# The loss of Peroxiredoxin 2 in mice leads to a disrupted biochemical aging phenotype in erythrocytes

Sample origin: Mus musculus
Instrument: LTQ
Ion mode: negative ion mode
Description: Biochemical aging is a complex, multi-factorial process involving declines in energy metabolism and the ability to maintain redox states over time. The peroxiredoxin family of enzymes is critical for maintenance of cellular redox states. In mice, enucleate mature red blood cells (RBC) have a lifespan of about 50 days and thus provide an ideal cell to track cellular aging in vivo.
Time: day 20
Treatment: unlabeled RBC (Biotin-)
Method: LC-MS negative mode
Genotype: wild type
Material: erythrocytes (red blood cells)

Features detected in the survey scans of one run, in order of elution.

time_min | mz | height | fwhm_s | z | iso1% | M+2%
2.15 | 320.7 | 2.4e3 | 3 | - | - | -
2.15 | 341.9 | 2.1e3 | 3 | - | - | -
2.15 | 649.4 | 2.0e3 | 2 | - | - | -
2.16 | 339.2 | 8.5e3 | 2 | - | - | -
2.16 | 647.9 | 2.4e3 | 3 | - | - | -
2.16 | 438.4 | 2.3e3 | 5 | - | - | -
2.16 | 646.9 | 2.2e3 | 4 | - | - | -
2.17 | 330.2 | 2.2e3 | 3 | - | - | -
2.17 | 204.2 | 1.7e3 | 9 | - | - | -
2.18 | 203.1 | 3.1e3 | 3 | - | - | -
2.18 | 338.5 | 2.0e3 | 8 | - | - | -
2.21 | 328.8 | 2.1e3 | 5 | - | - | -
2.21 | 381.1 | 1.5e3 | 4 | - | - | -
2.22 | 192.1 | 4.8e3 | 2 | - | - | -
2.23 | 784.2 | 3.5e3 | 2 | - | - | -
2.23 | 235.1 | 1.3e3 | 4 | - | - | -
2.23 | 464.8 | 1.3e3 | 2 | - | - | -
2.24 | 191.2 | 3.3e3 | 2 | - | - | -
2.25 | 244.9 | 3.0e3 | 9 | - | - | -
2.25 | 234.2 | 1.7e3 | 9 | - | - | -
2.26 | 311.2 | 2.0e3 | 7 | - | - | -
2.26 | 266.5 | 1.6e3 | 15 | - | - | -
2.27 | 529.2 | 1.5e3 | 2 | - | - | -
2.28 | 419.3 | 1.7e3 | 1 | - | - | -
2.28 | 309.2 | 1.4e3 | 2 | - | - | -
2.29 | 228.3 | 3.5e3 | 17 | - | - | -
2.29 | 316.5 | 2.3e3 | 3 | - | - | -
2.29 | 344.4 | 1.5e3 | 6 | - | - | -
2.30 | 417.0 | 2.3e3 | 3 | - | - | -
2.30 | 156.4 | 2.0e3 | 4 | - | - | -
2.30 | 417.5 | 1.6e3 | 4 | - | - | -
2.31 | 373.1 | 1.5e3 | 4 | - | - | -
2.31 | 328.4 | 2.9e3 | 7 | - | - | -
2.31 | 391.1 | 2.1e3 | 3 | - | - | -
2.31 | 325.2 | 1.4e3 | 16 | - | - | -
2.32 | 144.3 | 4.3e3 | 44 | - | - | -
2.32 | 338.6 | 2.0e3 | 8 | - | - | -
2.32 | 326.4 | 1.8e3 | 5 | - | - | -
2.34 | 244.5 | 3.6e3 | 3 | - | - | -
2.34 | 384.4 | 1.9e3 | 4 | - | - | -
2.34 | 275.0 | 1.5e3 | 7 | - | - | -
2.35 | 300.5 | 1.7e3 | 6 | - | - | -
2.35 | 476.1 | 1.4e3 | 3 | - | - | -
2.36 | 383.3 | 4.0e3 | 3 | - | - | -
2.36 | 251.0 | 2.5e3 | 6 | - | - | -
2.36 | 267.1 | 2.2e3 | 5 | - | - | -
2.36 | 339.3 | 2.2e3 | 5 | - | - | -
2.37 | 316.7 | 2.3e3 | 11 | - | - | -
2.37 | 246.8 | 1.9e3 | 8 | - | - | -
2.37 | 259.0 | 1.6e3 | 5 | - | - | -
2.39 | 120.3 | 3.4e3 | 12 | - | - | -
2.39 | 156.5 | 2.6e3 | 5 | - | - | -
2.40 | 303.2 | 1.8e3 | 2 | - | - | -
2.40 | 228.8 | 6.7e3 | 4 | - | - | -
2.41 | 338.7 | 1.8e3 | 4 | - | - | -
2.41 | 476.1 | 1.4e3 | 1 | - | - | -
2.43 | 206.2 | 4.8e3 | 3 | - | - | -
2.43 | 239.1 | 2.3e3 | 12 | - | - | -
2.43 | 326.8 | 2.1e3 | 9 | - | - | -
2.43 | 301.1 | 1.7e3 | 17 | - | - | -
2.43 | 235.1 | 1.4e3 | 5 | - | - | -
2.43 | 238.1 | 4.3e3 | 2 | - | - | -
2.43 | 333.7 | 1.9e3 | 7 | - | - | -
2.43 | 329.1 | 1.9e3 | 3 | - | - | -
2.44 | 132.2 | 4.2e3 | 10 | - | - | -
2.44 | 202.2 | 1.5e3 | 18 | - | - | -
2.45 | 338.1 | 1.4e3 | 12 | - | - | -
2.45 | 249.1 | 1.4e3 | 5 | - | - | -
2.46 | 417.2 | 2.3e3 | 3 | - | - | -
2.46 | 358.1 | 1.6e3 | 4 | - | - | -
2.46 | 440.4 | 1.4e3 | 2 | - | - | -
2.47 | 315.7 | 1.9e3 | 3 | - | - | -
2.47 | 286.4 | 1.3e3 | 4 | - | - | -
2.47 | 126.2 | 1.2e4 | 2 | - | - | -
2.47 | 418.4 | 1.5e3 | 4 | - | - | -
2.48 | 254.2 | 9.6e3 | 4 | - | - | -
2.48 | 272.2 | 5.2e3 | 3 | - | - | -
2.49 | 328.3 | 1.9e3 | 11 | - | - | -
2.50 | 246.1 | 1.7e3 | 11 | - | - | -
2.50 | 441.5 | 1.4e3 | 3 | - | - | -
2.50 | 265.1 | 1.4e3 | 12 | - | - | -
2.50 | 237.1 | 2.7e3 | 6 | - | - | -
2.51 | 273.0 | 1.4e3 | 12 | - | - | -
2.52 | 427.3 | 8.0e3 | 1 | 1 | 30 | 8
2.52 | 332.9 | 1.6e3 | 5 | - | - | -
2.53 | 240.7 | 1.9e3 | 3 | - | - | -
2.53 | 315.1 | 1.5e3 | 7 | - | - | -
2.53 | 443.8 | 1.3e3 | 3 | - | - | -
2.54 | 148.1 | 7.8e3 | 2 | - | - | -
2.56 | 144.3 | 4.2e3 | 7 | - | - | -
2.56 | 389.0 | 1.7e3 | 5 | - | - | -
2.56 | 325.3 | 1.3e3 | 24 | - | - | -
2.58 | 357.0 | 5.7e3 | 2 | 1 | 20 | -
2.58 | 333.7 | 1.6e3 | 4 | - | - | -
2.59 | 312.6 | 2.2e3 | 17 | - | - | -
2.59 | 338.8 | 1.8e3 | 5 | - | - | -
2.60 | 250.8 | 4.0e3 | 39 | - | - | -
2.60 | 558.2 | 1.4e3 | 5 | - | - | -
2.60 | 324.5 | 1.3e3 | 5 | - | - | -
2.60 | 300.6 | 1.9e3 | 15 | - | - | -
2.60 | 440.4 | 1.5e3 | 3 | - | - | -
2.61 | 389.2 | 3.1e3 | 2 | 1 | 36 | 12
2.61 | 338.1 | 1.8e3 | 2 | - | - | -
2.61 | 240.2 | 1.8e3 | 4 | - | - | -
2.63 | 132.2 | 4.3e3 | 6 | - | - | -
2.63 | 447.6 | 1.3e3 | 3 | - | - | -
2.64 | 194.2 | 5.9e3 | 3 | - | - | -
2.65 | 244.9 | 2.8e3 | 11 | - | - | -
2.66 | 328.5 | 2.1e3 | 4 | - | - | -
2.66 | 339.4 | 1.4e3 | 7 | - | - | -
2.66 | 225.2 | 2.9e3 | 7 | - | - | -
2.66 | 238.1 | 1.6e3 | 4 | - | - | -
2.67 | 301.0 | 3.1e3 | 3 | 1 | 28 | -
2.67 | 287.0 | 2.8e3 | 3 | 1 | 30 | -
2.67 | 417.2 | 2.3e3 | 4 | - | - | -
2.67 | 286.3 | 1.5e3 | 3 | - | - | -
2.67 | 438.6 | 1.3e3 | 3 | - | - | -
2.67 | 331.0 | 1.3e3 | 4 | - | - | -
2.68 | 471.3 | 8.7e3 | 2 | 1 | 23 | 11
2.68 | 275.0 | 1.9e3 | 6 | - | - | -
2.68 | 251.4 | 1.4e3 | 5 | - | - | -
2.69 | 237.1 | 2.9e3 | 5 | - | - | -
2.69 | 259.1 | 1.8e3 | 5 | - | - | -
2.69 | 268.5 | 1.8e3 | 4 | - | - | -
2.69 | 432.3 | 1.6e3 | 1 | 1 | 39 | -
2.69 | 252.4 | 1.6e3 | 3 | - | - | -
2.69 | 330.5 | 1.7e3 | 4 | - | - | -
2.69 | 337.6 | 1.4e3 | 8 | - | - | -
2.69 | 328.1 | 1.3e3 | 2 | - | - | -
2.70 | 187.1 | 5.8e3 | 3 | - | - | -
2.70 | 144.3 | 5.0e3 | 11 | - | - | -
2.70 | 216.1 | 1.4e3 | 5 | - | - | -
2.70 | 464.4 | 1.4e3 | 3 | - | - | -
2.71 | 367.1 | 2.9e3 | 4 | - | - | -
2.72 | 326.6 | 1.8e3 | 5 | - | - | -
2.72 | 312.2 | 1.4e3 | 4 | - | - | -
2.72 | 372.7 | 2.3e3 | 22 | - | - | -
2.73 | 328.8 | 3.9e3 | 4 | - | - | -
2.73 | 242.4 | 2.0e3 | 19 | - | - | -
2.73 | 249.2 | 1.5e3 | 5 | - | - | -
2.74 | 203.1 | 5.3e3 | 4 | - | - | -
2.74 | 238.1 | 5.3e3 | 2 | - | - | -
2.75 | 267.2 | 2.9e3 | 10 | - | - | -
2.75 | 460.2 | 2.5e3 | 2 | 1 | 34 | -
2.75 | 216.4 | 2.3e3 | 5 | - | - | -
2.75 | 286.6 | 2.1e3 | 4 | - | - | -
2.75 | 265.2 | 1.6e3 | 12 | - | - | -
2.75 | 177.1 | 7.3e3 | 2 | - | - | -
2.75 | 296.4 | 1.7e3 | 3 | - | - | -
2.75 | 476.6 | 1.5e3 | 2 | - | - | -
2.75 | 251.8 | 1.4e3 | 4 | - | - | -
2.76 | 330.1 | 2.6e3 | 5 | - | - | -
2.76 | 350.5 | 1.8e3 | 18 | - | - | -
2.77 | 178.1 | 1.5e4 | 2 | - | - | -
2.77 | 456.5 | 1.5e3 | 6 | - | - | -
2.77 | 362.5 | 1.4e3 | 7 | - | - | -
2.78 | 132.2 | 3.8e3 | 5 | - | - | -
2.78 | 262.4 | 1.6e3 | 3 | - | - | -
2.78 | 418.2 | 1.5e3 | 13 | - | - | -
2.78 | 220.3 | 1.4e3 | 9 | - | - | -
2.79 | 191.1 | 3.9e3 | 2 | - | - | -
2.79 | 331.0 | 1.3e3 | 4 | - | - | -
2.79 | 264.3 | 2.0e3 | 3 | - | - | -
2.79 | 356.9 | 2.0e3 | 4 | - | - | -
2.79 | 268.4 | 1.5e3 | 4 | - | - | -
2.80 | 300.3 | 1.8e3 | 3 | - | - | -
2.81 | 413.3 | 4.8e3 | 2 | 1 | 38 | 16
2.81 | 312.6 | 2.4e3 | 12 | - | - | -
2.81 | 322.5 | 1.4e3 | 4 | - | - | -
2.81 | 540.9 | 1.3e3 | 2 | - | - | -
2.82 | 228.9 | 8.7e3 | 36 | - | - | -
2.82 | 515.3 | 6.2e3 | 2 | 1 | 29 | -
2.82 | 435.0 | 1.7e3 | 3 | - | - | -
2.82 | 333.6 | 2.2e3 | 4 | - | - | -
2.82 | 274.4 | 1.7e3 | 2 | - | - | -
2.82 | 265.0 | 1.6e3 | 3 | - | - | -
2.83 | 334.7 | 3.0e3 | 10 | - | - | -
2.83 | 217.0 | 2.6e3 | 3 | - | - | -
2.83 | 350.8 | 1.9e3 | 5 | - | - | -
2.83 | 142.2 | 1.6e3 | 3 | - | - | -
2.83 | 339.5 | 1.4e3 | 7 | - | - | -
2.84 | 327.1 | 2.0e3 | 32 | - | - | -
2.84 | 326.3 | 1.3e3 | 5 | - | - | -
2.85 | 212.2 | 4.0e3 | 7 | - | - | -
2.85 | 250.3 | 1.7e3 | 5 | - | - | -
2.85 | 313.3 | 1.6e3 | 7 | - | - | -
2.85 | 272.5 | 1.4e3 | 5 | - | - | -
2.86 | 206.3 | 2.2e3 | 4 | - | - | -
2.86 | 329.5 | 1.6e3 | 9 | - | - | -
2.86 | 246.1 | 1.5e3 | 12 | - | - | -
2.87 | 309.3 | 1.7e3 | 8 | - | - | -
2.88 | 223.1 | 8.6e3 | 2 | 1 | 18 | -
2.88 | 284.3 | 7.5e3 | 3 | - | - | -
2.88 | 363.6 | 1.4e3 | 3 | - | - | -
2.88 | 494.5 | 2.8e3 | 3 | - | - | -
2.88 | 365.3 | 2.0e3 | 5 | - | - | -
2.89 | 282.2 | 9.8e3 | 6 | - | - | -
2.89 | 296.1 | 3.4e3 | 3 | - | - | -
2.89 | 359.8 | 2.2e3 | 2 | - | - | -
2.89 | 265.1 | 2.2e3 | 2 | - | - | -
